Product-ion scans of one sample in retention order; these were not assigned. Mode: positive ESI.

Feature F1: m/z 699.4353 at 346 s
strong (>30%): 183.1171 223.1531 699.4367
medium (5-30%): 119.0567 155.0811 185.1119 224.1524 256.1366 385.2840 400.2028 453.2462 479.2664 675.3876 693.3927

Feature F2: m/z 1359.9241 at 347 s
strong (>30%): 223.1511 263.1853 269.1217 587.3957 619.4183
medium (5-30%): 267.2183 315.1806 333.1974 391.2417 569.3836 605.4048 637.4302 655.4482 687.4730

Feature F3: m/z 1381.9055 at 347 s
strong (>30%): 1381.9058
medium (5-30%): 223.1530
weak (<5%): 143.0448 191.1255 205.1367 263.1793 339.2430 495.3272 583.3920 601.4116 633.4343 651.4451 665.4537 705.4722

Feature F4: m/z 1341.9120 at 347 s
strong (>30%): 223.1521 263.1843 333.1951 587.3986
medium (5-30%): 191.1225 205.1388 251.1135 267.2165 269.1256 373.2282 605.4048 619.4202 620.4257 637.4296

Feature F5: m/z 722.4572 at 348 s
strong (>30%): 143.0448 337.1588 722.4573
medium (5-30%): 183.1162 223.1513 271.1096 329.1512 338.1607 369.1827 370.2108 372.2051 381.1876 413.2130 719.9553

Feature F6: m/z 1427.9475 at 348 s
strong (>30%): 1427.9480
medium (5-30%): 723.4609
weak (<5%): 223.1530 413.2306 495.3307 667.4681 722.4548 722.9609 724.4706 727.4641 728.4644 729.4820 1423.9353 1424.9375

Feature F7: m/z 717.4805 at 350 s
strong (>30%): 129.0264 155.0832 179.0828 183.1172 223.1512 263.1845
medium (5-30%): 97.0321 129.0642 149.1086 163.1224 165.1046 224.1558 251.1120 265.1294

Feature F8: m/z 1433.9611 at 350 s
strong (>30%): 129.0269 223.1510 263.1873
medium (5-30%): 183.1158 265.1293 267.2188 329.2006 347.2127 373.2664 405.2961 569.3852 601.4085 619.4240 747.4848

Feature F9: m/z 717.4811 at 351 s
strong (>30%): 129.0278 183.1171 223.1507
medium (5-30%): 107.0555 135.0897 139.0853 145.0747 147.0910 155.0815 165.0656 191.1239 263.1877 265.1267 373.2675

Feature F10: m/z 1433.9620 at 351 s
strong (>30%): 223.1514
medium (5-30%): 183.1154 215.1493 255.1803 263.1841 265.1307 267.2171 347.2146 373.2629 405.2909 587.3917 601.4089 619.4153 747.4946

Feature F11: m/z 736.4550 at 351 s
strong (>30%): 223.1518 363.2023 681.4269 682.4255 736.4618
medium (5-30%): 109.0730 263.1869 265.1301 363.7023 377.1918 644.0080 663.4324 683.4405 709.4537

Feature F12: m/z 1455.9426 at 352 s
strong (>30%): 1455.9436
medium (5-30%): 769.4753
weak (<5%): 226.9345 631.4178 770.4714

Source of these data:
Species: Rivulariaceae (cyanobacteria)
Mass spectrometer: maXis
Method: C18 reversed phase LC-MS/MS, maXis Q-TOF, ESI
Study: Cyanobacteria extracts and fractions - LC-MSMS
